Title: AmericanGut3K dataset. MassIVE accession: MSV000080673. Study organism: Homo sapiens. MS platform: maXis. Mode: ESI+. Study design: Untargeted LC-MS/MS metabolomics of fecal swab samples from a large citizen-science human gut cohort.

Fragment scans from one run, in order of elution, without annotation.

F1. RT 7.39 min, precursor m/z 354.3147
pk 88.076 9 | pk 99.063 16 | pk 101.042 27 | pk 107.052 8 | pk 131.089 8 | pk 132.091 13 | pk 135.083 8 | pk 135.118 11 | pk 141.093 9 | pk 149.080 10 | pk 212.869 9 | pk 221.190 8 | pk 289.255 11 | pk 311.283 8 | pk 313.295 18 | pk 331.303 100 | pk 332.310 24 | pk 333.291 8 | pk 335.308 13 | pk 336.312 11 | pk 338.345 24 | pk 352.219 11.

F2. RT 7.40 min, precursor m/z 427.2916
pk 177.170 60 | pk 199.986 74 | pk 235.091 60 | pk 251.803 100 | pk 316.132 71 | pk 377.187 66.

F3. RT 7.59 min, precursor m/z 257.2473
pk 83.048 6 | pk 83.085 14 | pk 85.100 6 | pk 97.065 6 | pk 97.101 8 | pk 101.062 8 | pk 103.077 6 | pk 111.082 7 | pk 115.076 9 | pk 123.116 7 | pk 125.100 9 | pk 153.131 7 | pk 159.133 5 | pk 173.158 11 | pk 180.180 6 | pk 184.124 7 | pk 186.078 6 | pk 201.188 5 | pk 212.243 6 | pk 227.869 8 | pk 233.882 6 | pk 257.249 100.

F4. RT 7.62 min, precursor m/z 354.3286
pk 75.026 21 | pk 77.007 9 | pk 97.066 10 | pk 99.065 12 | pk 103.062 7 | pk 111.118 7 | pk 113.077 14 | pk 115.075 8 | pk 121.056 9 | pk 131.090 9 | pk 133.098 7 | pk 145.103 9 | pk 147.086 11 | pk 196.123 8 | pk 270.886 11 | pk 295.280 11 | pk 313.293 28 | pk 331.244 7 | pk 331.303 100 | pk 332.308 20 | pk 333.309 9 | pk 338.340 15.

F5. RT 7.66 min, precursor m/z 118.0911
pk 100.073 100.

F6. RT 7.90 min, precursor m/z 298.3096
pk 84.079 7 | pk 88.076 6 | pk 119.084 6 | pk 167.138 4 | pk 205.123 7 | pk 214.876 8 | pk 221.198 12 | pk 237.221 6 | pk 254.241 6 | pk 256.260 7 | pk 269.999 5 | pk 279.231 6 | pk 298.314 100.

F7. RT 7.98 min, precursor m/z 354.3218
pk 99.062 18 | pk 111.117 16 | pk 113.075 6 | pk 113.969 9 | pk 115.062 14 | pk 117.073 19 | pk 123.064 7 | pk 123.080 7 | pk 131.086 8 | pk 141.167 7 | pk 159.120 9 | pk 195.214 9 | pk 258.869 6 | pk 285.270 7 | pk 293.284 8 | pk 296.283 13 | pk 313.293 49 | pk 331.300 100 | pk 331.346 7 | pk 332.310 11 | pk 349.318 17 | pk 354.323 34.

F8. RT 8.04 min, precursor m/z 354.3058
pk 75.025 14 | pk 77.006 18 | pk 81.071 9 | pk 85.049 8 | pk 89.042 8 | pk 99.062 14 | pk 101.043 10 | pk 128.110 8 | pk 145.103 7 | pk 147.083 9 | pk 230.140 7 | pk 238.140 7 | pk 251.280 15 | pk 295.286 21 | pk 310.315 7 | pk 313.292 23 | pk 314.290 10 | pk 316.234 11 | pk 320.227 7 | pk 331.304 100 | pk 332.307 19 | pk 333.251 9.

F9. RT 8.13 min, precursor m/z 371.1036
pk 91.057 8 | pk 203.000 5 | pk 210.011 7 | pk 225.009 6 | pk 266.998 8 | pk 267.997 8 | pk 268.997 18 | pk 281.050 10 | pk 285.009 36 | pk 286.017 12 | pk 286.994 9 | pk 288.019 5 | pk 299.059 21 | pk 308.809 6 | pk 329.800 8 | pk 330.669 5 | pk 333.982 6 | pk 339.038 5 | pk 355.069 100 | pk 356.072 19 | pk 357.069 7 | pk 369.242 6.

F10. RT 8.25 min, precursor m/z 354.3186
pk 75.027 14 | pk 77.006 12 | pk 97.041 5 | pk 99.061 11 | pk 111.062 8 | pk 113.079 6 | pk 116.062 5 | pk 117.074 10 | pk 128.103 6 | pk 131.088 23 | pk 135.085 11 | pk 143.095 7 | pk 148.083 5 | pk 295.282 14 | pk 296.282 9 | pk 313.295 27 | pk 331.303 100 | pk 331.971 5 | pk 332.308 40 | pk 333.270 5 | pk 333.301 10 | pk 354.318 41.

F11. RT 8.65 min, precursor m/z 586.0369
pk 87.043 6 | pk 164.961 6 | pk 217.973 8 | pk 227.986 6 | pk 235.925 6 | pk 270.923 9 | pk 285.992 7 | pk 288.929 7 | pk 309.953 9 | pk 350.966 8 | pk 371.975 7 | pk 393.977 9 | pk 413.975 14 | pk 415.314 9 | pk 455.988 7 | pk 475.991 9 | pk 495.989 8 | pk 514.127 6 | pk 558.018 35 | pk 559.021 9 | pk 583.164 7 | pk 586.045 100.

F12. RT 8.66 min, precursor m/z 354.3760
pk 109.101 6 | pk 116.993 5 | pk 151.110 6 | pk 151.137 6 | pk 284.285 15 | pk 284.817 5 | pk 285.306 7 | pk 310.312 6 | pk 336.238 6 | pk 338.233 5 | pk 338.330 10 | pk 338.352 10 | pk 354.372 100.

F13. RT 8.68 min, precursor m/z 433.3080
pk 98.985 100 | pk 126.136 7 | pk 133.064 7 | pk 157.124 6 | pk 164.982 5 | pk 177.127 6 | pk 180.969 11 | pk 194.997 6 | pk 195.995 6 | pk 197.011 9 | pk 211.989 7 | pk 263.100 10 | pk 267.078 6 | pk 267.183 8 | pk 283.077 15 | pk 283.264 5 | pk 287.103 10 | pk 288.796 9 | pk 296.142 7 | pk 431.292 7.

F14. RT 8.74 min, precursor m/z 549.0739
pk 81.071 7 | pk 83.083 5 | pk 108.086 15 | pk 117.092 100 | pk 118.095 5 | pk 149.136 7 | pk 157.120 9 | pk 175.133 44 | pk 204.152 23 | pk 233.172 33 | pk 234.183 6 | pk 245.222 6 | pk 262.201 5 | pk 291.215 23 | pk 292.224 5 | pk 343.918 6 | pk 393.965 5 | pk 407.298 6 | pk 495.833 5 | pk 546.473 9 | pk 546.507 6 | pk 547.224 5.

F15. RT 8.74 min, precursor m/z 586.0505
pk 125.988 6 | pk 187.127 7 | pk 227.926 12 | pk 228.912 16 | pk 237.939 7 | pk 248.915 10 | pk 268.982 7 | pk 290.927 11 | pk 307.342 9 | pk 322.278 6 | pk 327.330 6 | pk 331.954 7 | pk 338.343 7 | pk 373.957 6 | pk 423.854 8 | pk 433.987 10 | pk 435.983 7 | pk 445.291 7 | pk 455.982 10 | pk 475.993 12 | pk 558.014 60 | pk 586.047 100.

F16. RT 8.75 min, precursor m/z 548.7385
pk 79.064 5 | pk 81.033 5 | pk 99.081 5 | pk 101.059 4 | pk 101.096 7 | pk 108.084 9 | pk 115.075 4 | pk 117.091 100 | pk 137.114 7 | pk 146.111 14 | pk 166.126 9 | pk 175.135 64 | pk 176.140 6 | pk 204.153 11 | pk 233.176 32 | pk 262.708 7 | pk 291.211 12 | pk 321.246 4 | pk 349.250 8 | pk 477.800 5 | pk 546.372 5 | pk 546.513 4.

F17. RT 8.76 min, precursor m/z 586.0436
pk 87.043 14 | pk 108.086 8 | pk 129.052 8 | pk 150.097 12 | pk 188.013 7 | pk 204.155 7 | pk 226.963 7 | pk 227.034 8 | pk 228.920 8 | pk 236.004 7 | pk 269.988 7 | pk 363.048 7 | pk 433.974 8 | pk 475.976 12 | pk 476.020 11 | pk 538.018 8 | pk 557.934 8 | pk 558.017 68 | pk 559.002 7 | pk 582.799 10 | pk 582.874 14 | pk 586.045 100.

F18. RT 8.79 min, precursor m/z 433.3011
pk 96.044 10 | pk 98.984 100 | pk 113.132 8 | pk 116.994 7 | pk 123.114 10 | pk 133.088 8 | pk 179.002 34 | pk 180.975 9 | pk 181.008 12 | pk 187.116 8 | pk 194.993 20 | pk 197.009 15 | pk 213.009 8 | pk 230.003 8 | pk 247.007 8 | pk 249.004 10 | pk 267.086 12 | pk 268.090 8 | pk 319.221 7 | pk 351.191 14 | pk 431.269 7 | pk 433.300 54.

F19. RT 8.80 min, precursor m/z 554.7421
pk 81.031 33 | pk 87.043 8 | pk 108.088 25 | pk 117.092 100 | pk 157.106 12 | pk 175.133 63 | pk 176.135 19 | pk 186.124 43 | pk 204.156 8 | pk 214.137 8 | pk 215.142 39 | pk 233.177 23 | pk 244.167 25 | pk 251.175 9 | pk 271.201 8 | pk 271.266 9 | pk 273.194 8 | pk 282.283 16 | pk 296.262 10 | pk 407.300 9 | pk 447.296 14 | pk 551.516 8.

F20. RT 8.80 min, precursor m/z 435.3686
pk 98.985 100 | pk 113.132 8 | pk 168.138 6 | pk 179.000 14 | pk 179.996 5 | pk 180.982 5 | pk 182.155 5 | pk 194.997 4 | pk 197.010 14 | pk 198.991 8 | pk 211.992 11 | pk 213.012 7 | pk 214.990 6 | pk 255.239 5 | pk 268.188 8 | pk 281.098 4 | pk 353.065 4 | pk 378.255 5 | pk 417.397 6 | pk 433.306 14.

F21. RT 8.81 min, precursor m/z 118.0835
pk 94.941 7 | pk 118.086 100.

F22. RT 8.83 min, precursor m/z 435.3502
pk 98.985 100 | pk 100.987 6 | pk 117.095 6 | pk 155.158 5 | pk 180.968 5 | pk 190.905 8 | pk 195.008 7 | pk 197.012 7 | pk 198.990 7 | pk 214.018 6 | pk 215.001 6 | pk 234.074 5 | pk 259.037 7 | pk 267.179 6 | pk 282.290 7 | pk 287.151 6 | pk 336.161 11 | pk 376.278 7 | pk 388.038 5 | pk 417.749 7 | pk 433.301 6 | pk 433.413 5.

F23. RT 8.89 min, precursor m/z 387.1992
pk 219.872 4 | pk 283.265 6 | pk 322.291 5 | pk 339.344 10 | pk 385.268 13 | pk 387.198 100.

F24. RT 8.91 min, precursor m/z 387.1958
pk 116.974 9 | pk 175.132 7 | pk 209.013 5 | pk 209.090 5 | pk 226.036 5 | pk 249.219 9 | pk 251.002 6 | pk 295.185 6 | pk 305.811 5 | pk 339.349 6 | pk 341.194 7 | pk 354.954 8 | pk 361.193 9 | pk 370.955 6 | pk 384.278 6 | pk 385.136 6 | pk 385.256 14 | pk 385.336 15 | pk 387.202 100.

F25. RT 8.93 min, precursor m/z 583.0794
pk 81.033 22 | pk 99.080 17 | pk 101.060 14 | pk 117.090 20 | pk 125.992 11 | pk 175.125 13 | pk 186.119 11 | pk 215.147 14 | pk 233.175 17 | pk 240.170 13 | pk 243.941 18 | pk 248.173 10 | pk 267.938 11 | pk 273.188 22 | pk 279.287 12 | pk 280.262 12 | pk 282.279 11 | pk 291.229 9 | pk 475.992 14 | pk 488.283 13 | pk 545.572 12 | pk 558.018 100.

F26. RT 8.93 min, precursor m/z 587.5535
pk 81.029 15 | pk 87.045 13 | pk 117.092 29 | pk 149.131 11 | pk 160.108 12 | pk 175.127 13 | pk 215.148 10 | pk 228.909 11 | pk 233.182 11 | pk 274.925 14 | pk 309.954 17 | pk 312.005 11 | pk 324.943 10 | pk 393.965 12 | pk 411.975 15 | pk 433.928 13 | pk 455.994 15 | pk 558.019 67 | pk 559.029 18 | pk 585.087 10 | pk 586.050 88 | pk 587.553 100.

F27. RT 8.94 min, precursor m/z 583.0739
pk 81.029 25 | pk 96.090 13 | pk 101.063 13 | pk 102.067 15 | pk 117.091 52 | pk 175.130 47 | pk 176.133 16 | pk 186.071 14 | pk 186.122 51 | pk 215.145 14 | pk 233.178 15 | pk 244.165 19 | pk 248.160 12 | pk 267.185 14 | pk 282.278 19 | pk 331.226 12 | pk 371.225 17 | pk 380.254 14 | pk 391.977 14 | pk 475.998 25 | pk 558.015 100 | pk 559.028 15.

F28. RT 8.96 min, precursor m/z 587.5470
pk 87.044 5 | pk 117.089 12 | pk 146.115 7 | pk 168.125 7 | pk 185.028 4 | pk 227.926 4 | pk 243.948 4 | pk 285.952 4 | pk 288.178 3 | pk 329.969 5 | pk 349.955 4 | pk 399.180 3 | pk 455.992 4 | pk 466.349 3 | pk 475.174 3 | pk 475.987 4 | pk 526.855 4 | pk 558.018 31 | pk 559.009 7 | pk 585.473 4 | pk 586.044 45 | pk 587.549 100.

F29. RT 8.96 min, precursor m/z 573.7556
pk 87.042 14 | pk 115.072 20 | pk 117.091 100 | pk 118.093 8 | pk 157.102 12 | pk 157.118 13 | pk 175.131 56 | pk 176.789 9 | pk 186.126 43 | pk 187.096 9 | pk 195.805 11 | pk 197.114 14 | pk 204.153 9 | pk 215.145 20 | pk 233.175 15 | pk 244.168 17 | pk 291.220 19 | pk 302.211 13 | pk 331.233 9 | pk 399.281 9 | pk 487.331 9 | pk 572.030 40.

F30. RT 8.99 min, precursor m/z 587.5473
pk 115.077 4 | pk 117.097 2 | pk 160.108 2 | pk 167.939 2 | pk 168.978 2 | pk 185.111 2 | pk 225.928 2 | pk 248.982 2 | pk 251.186 2 | pk 290.929 4 | pk 393.995 2 | pk 395.985 3 | pk 413.981 3 | pk 455.978 3 | pk 475.995 3 | pk 497.232 3 | pk 531.208 3 | pk 558.014 9 | pk 584.823 2 | pk 585.971 3 | pk 586.047 35 | pk 587.547 100.

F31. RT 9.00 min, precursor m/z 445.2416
pk 114.091 8 | pk 188.130 7 | pk 203.175 6 | pk 211.172 5 | pk 223.074 7 | pk 229.169 6 | pk 240.083 8 | pk 343.003 6 | pk 353.103 5 | pk 401.250 5 | pk 427.331 8 | pk 441.841 5 | pk 443.237 5 | pk 443.294 16 | pk 443.337 55 | pk 445.243 100.

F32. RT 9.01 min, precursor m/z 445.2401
pk 95.087 10 | pk 98.981 4 | pk 117.090 6 | pk 146.911 4 | pk 240.855 5 | pk 260.975 4 | pk 276.949 6 | pk 277.170 5 | pk 288.879 4 | pk 296.205 8 | pk 328.088 4 | pk 383.075 6 | pk 399.232 5 | pk 401.145 5 | pk 401.239 4 | pk 406.958 6 | pk 443.336 36 | pk 445.240 100.

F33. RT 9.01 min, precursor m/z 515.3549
pk 83.988 10 | pk 108.085 9 | pk 123.115 11 | pk 176.963 6 | pk 178.124 8 | pk 211.000 8 | pk 256.261 6 | pk 290.300 9 | pk 318.856 7 | pk 351.248 8 | pk 355.149 6 | pk 367.181 6 | pk 396.031 10 | pk 399.156 10 | pk 427.273 10 | pk 456.063 6 | pk 483.672 6 | pk 512.505 17 | pk 513.424 7 | pk 513.462 8 | pk 513.514 8 | pk 515.355 100.

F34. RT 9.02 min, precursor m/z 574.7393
pk 81.030 21 | pk 99.080 14 | pk 101.097 9 | pk 108.086 32 | pk 115.074 7 | pk 117.090 100 | pk 118.091 8 | pk 137.106 13 | pk 146.111 7 | pk 175.133 34 | pk 186.124 36 | pk 201.810 7 | pk 206.137 16 | pk 215.148 21 | pk 233.176 25 | pk 255.157 8 | pk 259.952 10 | pk 273.186 21 | pk 291.212 18 | pk 389.251 8 | pk 526.918 8 | pk 572.032 33.

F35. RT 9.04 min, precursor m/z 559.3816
pk 87.041 9 | pk 117.850 9 | pk 124.087 7 | pk 146.906 7 | pk 175.130 7 | pk 203.132 8 | pk 230.102 11 | pk 244.889 6 | pk 271.008 7 | pk 282.279 19 | pk 310.306 17 | pk 319.231 6 | pk 331.211 6 | pk 333.215 6 | pk 455.329 7 | pk 515.318 10 | pk 516.260 10 | pk 551.886 8 | pk 556.365 7 | pk 557.280 6 | pk 557.405 16 | pk 559.379 100.

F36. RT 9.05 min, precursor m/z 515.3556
pk 89.056 5 | pk 179.029 7 | pk 194.998 5 | pk 281.047 7 | pk 311.290 6 | pk 347.164 6 | pk 389.820 6 | pk 469.318 5 | pk 512.224 5 | pk 512.521 5 | pk 513.351 5 | pk 513.510 5 | pk 515.352 100.

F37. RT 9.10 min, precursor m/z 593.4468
pk 81.033 11 | pk 117.091 100 | pk 135.110 9 | pk 157.124 11 | pk 166.127 9 | pk 175.136 31 | pk 186.127 17 | pk 204.155 7 | pk 215.143 29 | pk 233.172 38 | pk 240.834 8 | pk 244.163 17 | pk 255.156 8 | pk 259.849 13 | pk 273.185 15 | pk 274.181 7 | pk 291.219 20 | pk 310.311 22 | pk 545.369 7 | pk 590.739 13 | pk 591.372 18 | pk 591.594 9.

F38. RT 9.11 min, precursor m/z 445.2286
pk 101.098 8 | pk 115.965 9 | pk 140.956 14 | pk 149.026 23 | pk 158.088 8 | pk 162.905 8 | pk 179.176 11 | pk 201.913 8 | pk 296.217 10 | pk 299.158 11 | pk 341.006 14 | pk 399.237 37 | pk 400.240 19 | pk 403.881 8 | pk 405.061 12 | pk 413.339 9 | pk 421.364 12 | pk 443.332 100.

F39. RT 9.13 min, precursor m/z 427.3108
pk 90.975 59 | pk 117.979 40 | pk 118.967 30 | pk 151.149 57 | pk 175.136 100 | pk 185.108 51 | pk 185.137 43 | pk 203.141 55 | pk 205.120 40 | pk 206.156 79 | pk 217.115 34 | pk 296.168 38 | pk 336.340 51 | pk 341.782 43 | pk 385.946 43 | pk 425.193 36 | pk 425.289 40 | pk 425.327 51.

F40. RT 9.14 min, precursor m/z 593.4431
pk 81.030 40 | pk 99.083 9 | pk 101.094 11 | pk 115.077 14 | pk 117.090 100 | pk 137.106 14 | pk 157.104 12 | pk 157.124 9 | pk 166.129 13 | pk 175.133 47 | pk 186.125 76 | pk 215.143 30 | pk 233.175 34 | pk 234.174 12 | pk 262.194 15 | pk 291.211 9 | pk 298.886 12 | pk 310.311 22 | pk 311.314 8 | pk 313.198 12 | pk 371.237 9 | pk 389.245 8.

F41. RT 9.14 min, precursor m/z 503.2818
pk 145.100 11 | pk 162.880 7 | pk 207.139 9 | pk 233.175 10 | pk 267.191 6 | pk 328.792 8 | pk 397.253 6 | pk 440.947 5 | pk 457.270 19 | pk 500.399 7 | pk 501.268 5 | pk 501.336 35 | pk 503.282 100.

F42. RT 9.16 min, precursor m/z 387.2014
pk 98.985 9 | pk 111.084 4 | pk 112.105 5 | pk 126.035 4 | pk 189.025 5 | pk 223.061 4 | pk 257.118 5 | pk 285.157 4 | pk 319.199 4 | pk 339.342 8 | pk 341.189 19 | pk 355.211 6 | pk 364.822 4 | pk 369.288 4 | pk 376.043 3 | pk 384.971 4 | pk 385.257 28 | pk 385.292 7 | pk 387.199 100.

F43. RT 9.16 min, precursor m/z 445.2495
pk 107.966 6 | pk 117.095 6 | pk 134.065 5 | pk 139.077 6 | pk 141.164 5 | pk 143.105 7 | pk 150.852 5 | pk 150.906 4 | pk 163.053 7 | pk 167.035 5 | pk 172.986 5 | pk 201.034 8 | pk 255.176 7 | pk 285.260 7 | pk 399.240 25 | pk 427.303 6 | pk 427.348 6 | pk 443.241 4 | pk 443.294 9 | pk 443.337 71 | pk 445.244 100.

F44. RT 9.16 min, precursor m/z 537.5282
pk 81.032 7 | pk 85.103 8 | pk 87.045 16 | pk 126.061 5 | pk 142.069 4 | pk 145.084 4 | pk 149.131 4 | pk 181.148 6 | pk 183.208 5 | pk 198.909 6 | pk 200.127 5 | pk 202.016 5 | pk 281.299 13 | pk 282.279 100 | pk 283.286 9 | pk 284.289 7 | pk 299.304 19 | pk 300.310 20 | pk 309.292 6 | pk 478.431 8 | pk 535.308 8 | pk 535.349 8.

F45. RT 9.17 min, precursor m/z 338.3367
pk 81.071 15 | pk 85.100 9 | pk 95.084 7 | pk 97.103 8 | pk 98.983 8 | pk 101.082 9 | pk 114.095 7 | pk 118.096 6 | pk 124.121 6 | pk 125.096 10 | pk 143.127 6 | pk 167.144 9 | pk 175.146 6 | pk 178.167 6 | pk 184.203 6 | pk 191.181 10 | pk 203.109 7 | pk 245.234 11 | pk 254.247 7 | pk 321.316 15 | pk 336.321 8 | pk 338.341 100.

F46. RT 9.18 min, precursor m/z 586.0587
pk 87.044 11 | pk 99.083 10 | pk 108.084 7 | pk 115.077 9 | pk 117.092 100 | pk 118.091 5 | pk 137.109 23 | pk 146.113 17 | pk 175.133 62 | pk 204.153 24 | pk 228.906 6 | pk 233.176 43 | pk 234.183 8 | pk 288.935 6 | pk 291.214 16 | pk 367.271 6 | pk 393.969 8 | pk 425.320 8 | pk 475.986 10 | pk 558.015 37 | pk 559.019 9 | pk 583.362 7.

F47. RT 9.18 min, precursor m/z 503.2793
pk 101.061 9 | pk 117.093 6 | pk 203.178 6 | pk 245.986 7 | pk 312.179 6 | pk 343.176 6 | pk 353.242 8 | pk 360.320 8 | pk 378.723 6 | pk 399.237 5 | pk 434.800 8 | pk 457.246 6 | pk 457.277 8 | pk 466.363 4 | pk 485.353 4 | pk 496.223 5 | pk 501.300 6 | pk 501.337 10 | pk 501.368 10 | pk 503.283 100.

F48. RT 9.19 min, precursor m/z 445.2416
pk 107.967 4 | pk 119.094 5 | pk 149.024 22 | pk 150.026 6 | pk 162.907 7 | pk 164.081 5 | pk 167.028 7 | pk 192.043 11 | pk 226.873 5 | pk 233.176 8 | pk 245.968 7 | pk 261.261 6 | pk 327.213 5 | pk 329.165 4 | pk 356.740 6 | pk 370.197 10 | pk 385.181 7 | pk 400.250 9 | pk 443.268 16 | pk 443.299 31 | pk 443.336 42 | pk 445.240 100.

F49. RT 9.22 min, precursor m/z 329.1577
pk 87.873 10 | pk 90.977 10 | pk 131.088 7 | pk 179.106 8 | pk 195.866 8 | pk 212.244 7 | pk 282.280 4 | pk 310.310 7 | pk 317.127 4 | pk 329.156 100.

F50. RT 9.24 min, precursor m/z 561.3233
pk 84.044 4 | pk 99.084 5 | pk 101.061 5 | pk 115.075 5 | pk 126.091 5 | pk 175.134 4 | pk 281.296 10 | pk 282.279 100 | pk 283.285 8 | pk 287.187 4 | pk 299.306 14 | pk 309.327 7 | pk 310.311 90 | pk 311.326 5 | pk 319.260 5 | pk 325.897 4 | pk 327.347 5 | pk 397.314 4 | pk 515.320 7 | pk 559.390 44 | pk 559.513 16 | pk 561.327 77.

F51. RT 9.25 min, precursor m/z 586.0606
pk 87.044 24 | pk 108.085 39 | pk 117.090 99 | pk 137.103 13 | pk 157.128 15 | pk 166.127 28 | pk 175.133 100 | pk 204.154 15 | pk 233.186 23 | pk 252.928 17 | pk 267.939 15 | pk 291.221 31 | pk 331.952 14 | pk 332.944 14 | pk 349.276 12 | pk 407.302 13 | pk 423.034 12 | pk 494.006 12 | pk 558.012 74 | pk 559.020 14 | pk 582.869 23 | pk 583.368 24.

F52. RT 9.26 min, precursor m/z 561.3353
pk 84.045 4 | pk 148.083 4 | pk 171.099 6 | pk 191.900 6 | pk 281.291 8 | pk 282.279 65 | pk 283.282 6 | pk 296.922 6 | pk 299.308 22 | pk 310.310 100 | pk 327.336 17 | pk 371.230 4 | pk 395.805 4 | pk 444.786 4 | pk 470.981 4 | pk 471.335 5 | pk 515.310 4 | pk 558.558 4 | pk 559.213 7 | pk 559.382 76 | pk 559.511 14 | pk 561.327 74.

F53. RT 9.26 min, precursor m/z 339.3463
pk 81.070 50 | pk 86.060 38 | pk 88.080 48 | pk 95.085 30 | pk 97.064 29 | pk 97.102 50 | pk 100.075 26 | pk 109.100 29 | pk 111.115 68 | pk 121.100 30 | pk 128.107 32 | pk 135.112 44 | pk 139.120 44 | pk 142.125 29 | pk 198.188 29 | pk 206.197 31 | pk 254.245 29 | pk 295.191 62 | pk 297.345 37 | pk 321.331 55 | pk 337.236 29 | pk 339.346 100.

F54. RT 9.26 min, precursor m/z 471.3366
pk 118.084 4 | pk 123.115 4 | pk 145.086 3 | pk 147.905 4 | pk 151.115 4 | pk 187.043 3 | pk 251.053 3 | pk 269.806 3 | pk 275.123 3 | pk 284.817 5 | pk 303.830 3 | pk 333.169 4 | pk 382.045 3 | pk 411.335 5 | pk 432.412 3 | pk 433.742 4 | pk 468.420 4 | pk 469.199 3 | pk 469.238 4 | pk 469.349 4 | pk 471.330 100.

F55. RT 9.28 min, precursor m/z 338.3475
pk 83.087 41 | pk 84.086 45 | pk 89.061 26 | pk 97.095 31 | pk 100.076 32 | pk 111.116 27 | pk 125.134 64 | pk 135.119 62 | pk 143.132 36 | pk 153.127 40 | pk 198.200 40 | pk 210.990 27 | pk 282.257 27 | pk 295.187 55 | pk 296.322 27 | pk 303.303 100 | pk 304.317 56 | pk 321.215 29 | pk 321.318 95 | pk 323.306 26 | pk 326.255 28 | pk 335.890 40.

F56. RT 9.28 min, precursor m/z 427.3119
pk 90.977 72 | pk 111.117 59 | pk 189.166 86 | pk 190.896 86 | pk 263.151 90 | pk 274.965 76 | pk 316.875 79 | pk 329.192 66 | pk 336.341 100 | pk 354.334 69 | pk 379.831 66 | pk 397.184 93.

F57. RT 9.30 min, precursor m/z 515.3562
pk 113.061 4 | pk 135.108 4 | pk 138.057 5 | pk 170.069 4 | pk 181.951 4 | pk 190.906 11 | pk 193.121 5 | pk 223.130 6 | pk 256.269 5 | pk 267.167 4 | pk 307.117 5 | pk 317.866 4 | pk 326.233 5 | pk 353.245 4 | pk 388.755 4 | pk 446.310 4 | pk 499.452 4 | pk 512.498 9 | pk 513.360 5 | pk 513.409 5 | pk 513.510 6 | pk 515.356 100.

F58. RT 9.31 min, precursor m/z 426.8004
pk 90.976 58 | pk 95.084 55 | pk 117.090 77 | pk 153.134 61 | pk 188.164 81 | pk 197.988 74 | pk 227.028 52 | pk 311.320 100 | pk 318.293 58 | pk 366.140 61 | pk 369.133 61 | pk 382.263 61 | pk 385.074 55 | pk 424.222 94 | pk 424.357 77 | pk 425.176 87 | pk 425.257 84.

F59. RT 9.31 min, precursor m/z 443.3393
pk 87.047 11 | pk 107.085 10 | pk 107.968 7 | pk 111.117 9 | pk 119.083 7 | pk 133.083 8 | pk 157.027 7 | pk 177.116 7 | pk 233.155 9 | pk 251.177 5 | pk 335.187 6 | pk 341.192 9 | pk 342.174 5 | pk 347.714 9 | pk 399.238 15 | pk 437.761 6 | pk 441.298 6 | pk 443.336 100.

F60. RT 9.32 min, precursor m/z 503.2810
pk 90.975 6 | pk 115.957 6 | pk 131.073 7 | pk 137.979 8 | pk 168.071 6 | pk 168.961 4 | pk 236.235 8 | pk 293.808 5 | pk 301.196 4 | pk 399.231 9 | pk 415.225 5 | pk 444.987 7 | pk 455.307 4 | pk 457.248 4 | pk 457.297 6 | pk 466.327 4 | pk 498.838 4 | pk 501.093 4 | pk 501.344 17 | pk 503.282 100.
